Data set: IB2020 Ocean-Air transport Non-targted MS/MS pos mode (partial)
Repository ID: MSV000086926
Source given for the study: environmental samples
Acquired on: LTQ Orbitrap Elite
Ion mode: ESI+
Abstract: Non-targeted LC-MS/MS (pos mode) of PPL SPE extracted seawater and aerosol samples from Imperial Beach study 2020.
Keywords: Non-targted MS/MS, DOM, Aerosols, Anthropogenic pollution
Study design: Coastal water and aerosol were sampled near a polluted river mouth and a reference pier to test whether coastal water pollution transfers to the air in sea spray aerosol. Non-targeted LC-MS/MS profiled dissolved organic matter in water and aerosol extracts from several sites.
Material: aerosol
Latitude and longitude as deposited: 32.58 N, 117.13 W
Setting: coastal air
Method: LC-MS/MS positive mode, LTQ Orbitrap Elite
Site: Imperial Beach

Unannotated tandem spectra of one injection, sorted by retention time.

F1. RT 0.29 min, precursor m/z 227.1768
Mz:96.8967; intensity:17
Mz:100.1117; intensity:617
Mz:107.1149; intensity:18
Mz:117.1371; intensity:23
Mz:149.1330; intensity:16
Mz:163.0058; intensity:18
Mz:181.2285; intensity:22
Mz:199.0736; intensity:34
Mz:209.1645; intensity:455
Mz:227.1750; intensity:1000

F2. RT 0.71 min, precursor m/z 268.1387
Mz:78.9893; intensity:65
Mz:136.0614; intensity:1000
Mz:169.0169; intensity:74
Mz:193.0382; intensity:61
Mz:220.8822; intensity:84
Mz:244.8468; intensity:73
Mz:245.0490; intensity:104
Mz:259.1172; intensity:62

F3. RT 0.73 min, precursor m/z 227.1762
Mz:83.0852; intensity:13
Mz:100.1117; intensity:691
Mz:117.1379; intensity:16
Mz:209.1646; intensity:412
Mz:227.1751; intensity:1000

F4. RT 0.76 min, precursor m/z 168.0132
Mz:116.9655; intensity:15
Mz:126.9863; intensity:18
Mz:130.9815; intensity:157
Mz:144.9971; intensity:1000
Mz:153.9975; intensity:33
Mz:168.0131; intensity:68

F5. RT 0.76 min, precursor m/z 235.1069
Mz:111.0532; intensity:194
Mz:113.9632; intensity:60
Mz:131.9737; intensity:124
Mz:151.0386; intensity:517
Mz:175.1113; intensity:21
Mz:179.1064; intensity:20
Mz:193.1209; intensity:20
Mz:217.0845; intensity:26
Mz:217.1577; intensity:22
Mz:235.1065; intensity:1000

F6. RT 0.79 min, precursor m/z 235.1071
Mz:111.0531; intensity:181
Mz:113.9634; intensity:46
Mz:131.9738; intensity:78
Mz:151.0385; intensity:482
Mz:161.0958; intensity:14
Mz:193.0853; intensity:13
Mz:217.0845; intensity:18
Mz:217.1228; intensity:21
Mz:217.1582; intensity:25
Mz:235.1064; intensity:1000

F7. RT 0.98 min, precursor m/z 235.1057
Mz:111.0531; intensity:171
Mz:113.9630; intensity:13
Mz:131.9733; intensity:15
Mz:151.0385; intensity:468
Mz:175.1101; intensity:15
Mz:189.0911; intensity:13
Mz:207.0531; intensity:19
Mz:217.1209; intensity:14
Mz:217.1576; intensity:17
Mz:235.1060; intensity:1000

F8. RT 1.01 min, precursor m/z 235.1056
Mz:111.0533; intensity:163
Mz:113.9633; intensity:16
Mz:131.9740; intensity:19
Mz:151.0386; intensity:471
Mz:175.1114; intensity:17
Mz:179.1065; intensity:16
Mz:207.0531; intensity:23
Mz:217.1230; intensity:19
Mz:217.1582; intensity:23
Mz:235.1062; intensity:1000

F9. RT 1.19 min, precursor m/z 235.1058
Mz:111.0531; intensity:165
Mz:131.9737; intensity:20
Mz:151.0385; intensity:491
Mz:175.1109; intensity:12
Mz:189.0899; intensity:13
Mz:189.1270; intensity:13
Mz:193.1224; intensity:14
Mz:199.1481; intensity:12
Mz:217.1592; intensity:22
Mz:235.1061; intensity:1000

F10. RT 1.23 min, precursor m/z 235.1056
Mz:111.0532; intensity:168
Mz:131.9736; intensity:14
Mz:147.1166; intensity:10
Mz:151.0386; intensity:486
Mz:161.0595; intensity:11
Mz:189.0912; intensity:11
Mz:207.1007; intensity:11
Mz:217.0856; intensity:14
Mz:217.1593; intensity:15
Mz:235.1060; intensity:1000

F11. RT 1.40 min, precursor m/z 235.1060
Mz:111.0533; intensity:181
Mz:131.9742; intensity:12
Mz:151.0387; intensity:465
Mz:175.1115; intensity:15
Mz:179.1068; intensity:12
Mz:189.1270; intensity:15
Mz:217.0867; intensity:16
Mz:217.1218; intensity:17
Mz:217.1590; intensity:17
Mz:235.1063; intensity:1000

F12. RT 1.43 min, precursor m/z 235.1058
Mz:111.0532; intensity:167
Mz:151.0386; intensity:465
Mz:175.1116; intensity:14
Mz:189.0903; intensity:11
Mz:189.1268; intensity:16
Mz:199.1486; intensity:12
Mz:217.0870; intensity:12
Mz:217.1222; intensity:19
Mz:217.1591; intensity:25
Mz:235.1061; intensity:1000

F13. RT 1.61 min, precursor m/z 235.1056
Mz:111.0532; intensity:161
Mz:151.0386; intensity:476
Mz:175.0754; intensity:12
Mz:175.1115; intensity:12
Mz:189.0911; intensity:12
Mz:189.1272; intensity:14
Mz:217.0863; intensity:13
Mz:217.1223; intensity:12
Mz:217.1587; intensity:17
Mz:235.1062; intensity:1000

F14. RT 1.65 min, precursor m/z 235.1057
Mz:111.0532; intensity:174
Mz:131.9737; intensity:11
Mz:151.0386; intensity:471
Mz:175.1112; intensity:11
Mz:175.1477; intensity:11
Mz:179.1066; intensity:11
Mz:189.0911; intensity:10
Mz:217.1231; intensity:20
Mz:217.1588; intensity:22
Mz:235.1062; intensity:1000

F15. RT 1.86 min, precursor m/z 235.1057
Mz:111.0532; intensity:168
Mz:133.1010; intensity:11
Mz:151.0386; intensity:508
Mz:159.1166; intensity:12
Mz:189.0902; intensity:11
Mz:207.0310; intensity:11
Mz:217.0866; intensity:16
Mz:217.1230; intensity:15
Mz:217.1586; intensity:17
Mz:235.1064; intensity:1000

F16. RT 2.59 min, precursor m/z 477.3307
Mz:86.0970; intensity:40
Mz:107.0656; intensity:41
Mz:249.1565; intensity:769
Mz:250.1598; intensity:1000
Mz:251.1622; intensity:541
Mz:269.0826; intensity:40
Mz:294.0979; intensity:42
Mz:301.1421; intensity:60
Mz:431.0986; intensity:40
Mz:461.0804; intensity:42

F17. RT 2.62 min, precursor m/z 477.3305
Mz:66.9059; intensity:16
Mz:123.0062; intensity:17
Mz:209.8516; intensity:17
Mz:237.2613; intensity:16
Mz:238.8785; intensity:18
Mz:249.1569; intensity:745
Mz:250.1602; intensity:1000
Mz:251.1625; intensity:667
Mz:269.0794; intensity:35
Mz:380.2109; intensity:20

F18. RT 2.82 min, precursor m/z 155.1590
Mz:91.0539; intensity:175
Mz:92.0601; intensity:296
Mz:93.0664; intensity:16
Mz:121.0043; intensity:17
Mz:121.0978; intensity:782
Mz:130.0096; intensity:89
Mz:139.0149; intensity:31
Mz:155.1588; intensity:1000

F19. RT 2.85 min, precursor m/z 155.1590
Mz:91.0539; intensity:172
Mz:92.0601; intensity:298
Mz:93.0663; intensity:16
Mz:113.9634; intensity:12
Mz:121.0978; intensity:758
Mz:130.0096; intensity:21
Mz:131.9740; intensity:18
Mz:139.0149; intensity:9
Mz:155.1588; intensity:1000

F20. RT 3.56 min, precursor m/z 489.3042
Mz:489.3040; intensity:1000

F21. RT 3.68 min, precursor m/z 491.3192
Mz:490.3071; intensity:249
Mz:491.3186; intensity:1000

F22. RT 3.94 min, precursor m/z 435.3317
Mz:114.0909; intensity:149
Mz:208.1800; intensity:33
Mz:209.1642; intensity:202
Mz:210.1480; intensity:26
Mz:226.1908; intensity:133
Mz:321.2639; intensity:47
Mz:322.2477; intensity:695
Mz:323.2525; intensity:77
Mz:339.2743; intensity:86
Mz:435.3375; intensity:1000

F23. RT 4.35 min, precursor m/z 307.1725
Mz:85.0836; intensity:12
Mz:105.0332; intensity:13
Mz:153.1099; intensity:15
Mz:185.1361; intensity:1000
Mz:186.1395; intensity:64
Mz:275.1467; intensity:14
Mz:307.1728; intensity:788

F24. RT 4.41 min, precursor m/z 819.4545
Mz:819.4533; intensity:1000

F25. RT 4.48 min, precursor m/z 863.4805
Mz:863.4791; intensity:1000
Mz:863.6207; intensity:38
Mz:863.6870; intensity:39

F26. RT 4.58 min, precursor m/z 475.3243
Mz:474.2651; intensity:17
Mz:474.3134; intensity:154
Mz:475.2530; intensity:110
Mz:475.3233; intensity:1000

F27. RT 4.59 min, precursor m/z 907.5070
Mz:907.5056; intensity:1000
Mz:907.6589; intensity:34

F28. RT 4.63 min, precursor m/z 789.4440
Mz:789.4431; intensity:1000

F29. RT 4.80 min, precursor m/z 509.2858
Mz:473.3085; intensity:156
Mz:474.3116; intensity:34
Mz:509.2845; intensity:1000

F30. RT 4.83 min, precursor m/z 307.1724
Mz:85.0836; intensity:14
Mz:105.0332; intensity:15
Mz:153.1099; intensity:15
Mz:185.1360; intensity:1000
Mz:186.1393; intensity:79
Mz:275.1465; intensity:12
Mz:307.1727; intensity:693

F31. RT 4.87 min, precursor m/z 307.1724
Mz:85.0836; intensity:15
Mz:105.0331; intensity:14
Mz:153.1099; intensity:16
Mz:185.1360; intensity:1000
Mz:186.1394; intensity:77
Mz:275.1464; intensity:13
Mz:307.1726; intensity:722

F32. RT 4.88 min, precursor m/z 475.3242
Mz:457.1276; intensity:16
Mz:475.3234; intensity:1000

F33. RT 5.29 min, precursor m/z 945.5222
Mz:435.2188; intensity:99
Mz:475.2495; intensity:238
Mz:476.2503; intensity:42
Mz:493.2599; intensity:531
Mz:494.2618; intensity:94
Mz:533.2914; intensity:136
Mz:534.2902; intensity:41
Mz:551.3019; intensity:265
Mz:552.2979; intensity:47
Mz:945.5206; intensity:1000

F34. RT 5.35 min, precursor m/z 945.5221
Mz:417.2091; intensity:54
Mz:435.2198; intensity:106
Mz:475.2501; intensity:286
Mz:476.2505; intensity:42
Mz:493.2600; intensity:651
Mz:494.2625; intensity:83
Mz:533.2919; intensity:165
Mz:551.3021; intensity:421
Mz:552.3074; intensity:64
Mz:945.5203; intensity:1000

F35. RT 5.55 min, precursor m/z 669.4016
Mz:228.1590; intensity:6
Mz:669.4008; intensity:1000

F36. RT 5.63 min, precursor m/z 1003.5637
Mz:475.2504; intensity:110
Mz:493.2615; intensity:248
Mz:494.2618; intensity:62
Mz:533.2908; intensity:199
Mz:534.2927; intensity:64
Mz:551.3026; intensity:317
Mz:552.3075; intensity:98
Mz:591.3389; intensity:52
Mz:609.3409; intensity:72
Mz:1003.5629; intensity:1000

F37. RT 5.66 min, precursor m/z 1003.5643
Mz:475.2499; intensity:135
Mz:493.2610; intensity:362
Mz:494.2643; intensity:104
Mz:533.2921; intensity:243
Mz:534.2949; intensity:82
Mz:551.3023; intensity:434
Mz:552.3047; intensity:149
Mz:591.3325; intensity:51
Mz:609.3448; intensity:92
Mz:1003.5624; intensity:1000

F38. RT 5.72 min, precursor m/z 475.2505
Mz:457.1145; intensity:7
Mz:475.2498; intensity:1000

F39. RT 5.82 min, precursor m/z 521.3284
Mz:503.2751; intensity:6
Mz:521.3301; intensity:1000

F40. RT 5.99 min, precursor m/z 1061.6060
Mz:493.2616; intensity:194
Mz:494.2606; intensity:45
Mz:533.2918; intensity:235
Mz:534.2956; intensity:74
Mz:551.3024; intensity:398
Mz:552.3055; intensity:137
Mz:591.3355; intensity:138
Mz:609.3438; intensity:155
Mz:610.3497; intensity:79
Mz:1061.6030; intensity:1000

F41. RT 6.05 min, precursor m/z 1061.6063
Mz:475.2510; intensity:73
Mz:493.2607; intensity:221
Mz:533.2919; intensity:186
Mz:534.2964; intensity:77
Mz:551.3026; intensity:418
Mz:552.3056; intensity:139
Mz:591.3331; intensity:159
Mz:609.3433; intensity:221
Mz:610.3487; intensity:80
Mz:1061.6035; intensity:1000

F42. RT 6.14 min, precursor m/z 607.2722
Mz:487.3226; intensity:295
Mz:488.3268; intensity:25
Mz:607.2708; intensity:1000

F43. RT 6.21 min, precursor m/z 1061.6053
Mz:475.2500; intensity:113
Mz:493.2603; intensity:215
Mz:533.2907; intensity:227
Mz:551.3025; intensity:560
Mz:552.3064; intensity:175
Mz:591.3332; intensity:158
Mz:609.3437; intensity:365
Mz:610.3490; intensity:173
Mz:667.3875; intensity:103
Mz:1061.6044; intensity:1000

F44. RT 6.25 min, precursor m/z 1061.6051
Mz:475.2508; intensity:188
Mz:493.2601; intensity:293
Mz:533.2905; intensity:393
Mz:551.3014; intensity:867
Mz:552.3071; intensity:233
Mz:591.3339; intensity:200
Mz:609.3433; intensity:612
Mz:610.3463; intensity:292
Mz:667.3870; intensity:184
Mz:1061.6018; intensity:1000

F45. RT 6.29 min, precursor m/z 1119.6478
Mz:493.2590; intensity:133
Mz:533.2906; intensity:119
Mz:551.3025; intensity:367
Mz:552.3074; intensity:112
Mz:591.3326; intensity:198
Mz:609.3423; intensity:255
Mz:610.3466; intensity:100
Mz:649.3658; intensity:73
Mz:667.3810; intensity:67
Mz:1119.6460; intensity:1000

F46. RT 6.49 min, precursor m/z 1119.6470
Mz:493.2616; intensity:269
Mz:533.2905; intensity:234
Mz:551.3040; intensity:576
Mz:552.3068; intensity:345
Mz:591.3312; intensity:196
Mz:592.3312; intensity:165
Mz:609.3420; intensity:491
Mz:610.3477; intensity:354
Mz:667.3901; intensity:173
Mz:1119.6447; intensity:1000

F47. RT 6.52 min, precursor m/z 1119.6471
Mz:493.2610; intensity:209
Mz:533.2926; intensity:192
Mz:551.3034; intensity:535
Mz:552.3082; intensity:275
Mz:591.3345; intensity:243
Mz:609.3439; intensity:463
Mz:610.3480; intensity:252
Mz:667.3859; intensity:213
Mz:668.3912; intensity:131
Mz:1119.6476; intensity:1000

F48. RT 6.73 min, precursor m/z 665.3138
Mz:545.3644; intensity:255
Mz:546.3677; intensity:18
Mz:665.3121; intensity:1000

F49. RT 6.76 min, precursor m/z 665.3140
Mz:545.3638; intensity:387
Mz:665.3099; intensity:1000

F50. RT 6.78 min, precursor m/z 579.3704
Mz:371.2395; intensity:14
Mz:579.3704; intensity:1000

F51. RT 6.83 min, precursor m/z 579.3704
Mz:104.1066; intensity:11
Mz:184.0726; intensity:19
Mz:255.2104; intensity:11
Mz:371.2391; intensity:8
Mz:579.3704; intensity:1000

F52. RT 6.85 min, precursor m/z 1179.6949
Mz:551.2975; intensity:123
Mz:552.3016; intensity:122
Mz:609.3388; intensity:176
Mz:610.3438; intensity:130
Mz:611.3437; intensity:126
Mz:650.3702; intensity:78
Mz:668.3822; intensity:74
Mz:736.1565; intensity:55
Mz:797.8470; intensity:72
Mz:1179.6931; intensity:1000

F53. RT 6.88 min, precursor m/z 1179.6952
Mz:551.2973; intensity:168
Mz:552.3029; intensity:202
Mz:553.3025; intensity:160
Mz:592.3301; intensity:135
Mz:593.3304; intensity:126
Mz:609.3392; intensity:159
Mz:610.3491; intensity:234
Mz:611.3439; intensity:145
Mz:668.3777; intensity:138
Mz:1179.6940; intensity:1000

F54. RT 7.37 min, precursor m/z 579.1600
Mz:301.0743; intensity:1000
Mz:302.0785; intensity:38
Mz:319.0853; intensity:84
Mz:342.1006; intensity:16
Mz:506.3032; intensity:21
Mz:561.3611; intensity:43
Mz:562.3625; intensity:21

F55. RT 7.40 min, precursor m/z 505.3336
Mz:504.3217; intensity:383
Mz:505.3325; intensity:1000

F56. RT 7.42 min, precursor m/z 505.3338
Mz:504.3213; intensity:430
Mz:505.3322; intensity:1000

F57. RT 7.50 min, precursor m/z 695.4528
Mz:695.4533; intensity:1000

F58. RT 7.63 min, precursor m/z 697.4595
Mz:261.2478; intensity:6
Mz:353.1572; intensity:6
Mz:697.4587; intensity:1000

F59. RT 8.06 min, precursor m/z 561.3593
Mz:62.5221; intensity:11
Mz:561.3596; intensity:1000

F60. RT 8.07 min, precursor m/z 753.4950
Mz:753.4946; intensity:1000

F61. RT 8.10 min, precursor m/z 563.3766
Mz:562.3627; intensity:512
Mz:563.2407; intensity:51
Mz:563.3728; intensity:1000

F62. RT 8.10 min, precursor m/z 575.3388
Mz:503.3178; intensity:306
Mz:504.3198; intensity:12
Mz:575.3372; intensity:1000

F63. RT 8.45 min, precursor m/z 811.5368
Mz:811.5363; intensity:1000

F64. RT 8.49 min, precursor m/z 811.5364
Mz:811.5367; intensity:1000

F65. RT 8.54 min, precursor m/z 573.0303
Mz:98.9837; intensity:35
Mz:124.9995; intensity:821
Mz:143.0100; intensity:47
Mz:169.0257; intensity:1000
Mz:201.0073; intensity:55
Mz:245.0335; intensity:144
Mz:247.0302; intensity:47
Mz:267.0024; intensity:303
Mz:343.0101; intensity:151
Mz:345.0070; intensity:55

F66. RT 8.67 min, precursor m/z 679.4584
Mz:679.4581; intensity:1000

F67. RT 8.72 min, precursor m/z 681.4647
Mz:680.4617; intensity:649
Mz:681.4643; intensity:1000

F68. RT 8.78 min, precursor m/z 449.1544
Mz:67.0004; intensity:405
Mz:95.0852; intensity:745
Mz:133.1011; intensity:388
Mz:175.1478; intensity:393
Mz:250.8913; intensity:393
Mz:282.7006; intensity:598
Mz:315.3074; intensity:407
Mz:326.9950; intensity:397
Mz:387.2837; intensity:885
Mz:431.2687; intensity:1000

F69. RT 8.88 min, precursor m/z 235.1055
Mz:111.0533; intensity:199
Mz:151.0387; intensity:500
Mz:152.0420; intensity:23
Mz:235.1056; intensity:1000

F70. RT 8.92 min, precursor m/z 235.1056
Mz:111.0532; intensity:168
Mz:151.0386; intensity:475
Mz:235.1055; intensity:1000

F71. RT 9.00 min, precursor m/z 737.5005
Mz:737.5002; intensity:1000
Mz:737.6131; intensity:30

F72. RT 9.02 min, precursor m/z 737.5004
Mz:737.4999; intensity:1000

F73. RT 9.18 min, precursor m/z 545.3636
Mz:503.3171; intensity:7
Mz:545.3646; intensity:1000

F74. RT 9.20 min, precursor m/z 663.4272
Mz:663.4269; intensity:1000

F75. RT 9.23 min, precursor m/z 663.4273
Mz:663.4274; intensity:1000

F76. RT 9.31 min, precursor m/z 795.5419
Mz:795.5416; intensity:1000
Mz:795.6688; intensity:32
Mz:795.7241; intensity:30

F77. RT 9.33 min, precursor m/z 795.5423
Mz:795.5416; intensity:1000

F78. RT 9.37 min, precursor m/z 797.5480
Mz:78.9816; intensity:6
Mz:184.0700; intensity:7
Mz:315.2770; intensity:6
Mz:369.8071; intensity:7
Mz:419.2585; intensity:8
Mz:461.0388; intensity:6
Mz:499.8715; intensity:6
Mz:562.0535; intensity:6
Mz:602.7232; intensity:6
Mz:797.5438; intensity:1000

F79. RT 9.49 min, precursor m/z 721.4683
Mz:721.4680; intensity:1000

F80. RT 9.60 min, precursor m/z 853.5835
Mz:853.5831; intensity:1000

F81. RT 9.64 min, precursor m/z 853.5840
Mz:853.5827; intensity:1000

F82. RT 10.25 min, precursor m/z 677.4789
Mz:677.4783; intensity:1000

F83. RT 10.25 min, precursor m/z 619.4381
Mz:619.4379; intensity:1000

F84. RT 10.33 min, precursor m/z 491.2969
Mz:237.9542; intensity:5
Mz:280.0003; intensity:6
Mz:322.0481; intensity:6
Mz:365.1562; intensity:6
Mz:491.2962; intensity:1000

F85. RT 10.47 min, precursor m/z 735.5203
Mz:735.5201; intensity:1000
Mz:735.6832; intensity:27

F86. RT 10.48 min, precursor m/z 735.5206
Mz:735.5202; intensity:1000
Mz:735.6321; intensity:32
Mz:735.6832; intensity:29

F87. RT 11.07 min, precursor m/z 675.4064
Mz:443.2753; intensity:40
Mz:444.2806; intensity:26
Mz:461.2861; intensity:27
Mz:463.2832; intensity:9
Mz:575.3486; intensity:12
Mz:657.3920; intensity:22
Mz:658.4017; intensity:24
Mz:675.3973; intensity:1000

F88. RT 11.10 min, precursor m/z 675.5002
Mz:675.4995; intensity:1000
Mz:675.6429; intensity:26

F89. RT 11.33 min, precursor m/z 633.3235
Mz:513.3745; intensity:56
Mz:514.3781; intensity:15
Mz:521.3049; intensity:7
Mz:553.3635; intensity:7
Mz:633.3237; intensity:1000

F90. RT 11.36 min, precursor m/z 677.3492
Mz:557.4009; intensity:52
Mz:558.4043; intensity:21
Mz:677.3503; intensity:1000

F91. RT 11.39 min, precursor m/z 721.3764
Mz:211.0927; intensity:6
Mz:437.2116; intensity:8
Mz:533.3790; intensity:11
Mz:534.3784; intensity:6
Mz:601.4265; intensity:29
Mz:602.4298; intensity:11
Mz:721.3756; intensity:1000

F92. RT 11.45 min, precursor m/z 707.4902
Mz:281.2112; intensity:6
Mz:707.4898; intensity:1000

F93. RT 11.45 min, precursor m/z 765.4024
Mz:154.9922; intensity:19
Mz:200.9317; intensity:7
Mz:256.9402; intensity:11
Mz:280.8973; intensity:22
Mz:645.4532; intensity:22
Mz:765.4020; intensity:1000

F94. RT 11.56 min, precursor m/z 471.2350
Mz:142.9382; intensity:28
Mz:351.2865; intensity:6
Mz:471.2351; intensity:1000

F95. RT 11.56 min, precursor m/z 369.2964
Mz:368.4245; intensity:146
Mz:369.2967; intensity:1000
Mz:369.4272; intensity:43

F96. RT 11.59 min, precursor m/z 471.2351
Mz:142.9383; intensity:32
Mz:351.2862; intensity:6
Mz:391.2784; intensity:6
Mz:471.2355; intensity:1000

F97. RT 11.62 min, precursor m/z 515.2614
Mz:142.9382; intensity:9
Mz:395.3123; intensity:25
Mz:396.3155; intensity:6
Mz:515.2613; intensity:1000

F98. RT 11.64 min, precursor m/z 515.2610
Mz:395.3117; intensity:26
Mz:396.3155; intensity:6
Mz:435.3060; intensity:5
Mz:515.2611; intensity:1000

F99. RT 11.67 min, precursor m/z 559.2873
Mz:439.3383; intensity:28
Mz:440.3423; intensity:7
Mz:479.3310; intensity:9
Mz:559.2875; intensity:1000

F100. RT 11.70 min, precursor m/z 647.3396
Mz:527.3903; intensity:37
Mz:528.3941; intensity:11
Mz:567.3827; intensity:6
Mz:647.3396; intensity:1000
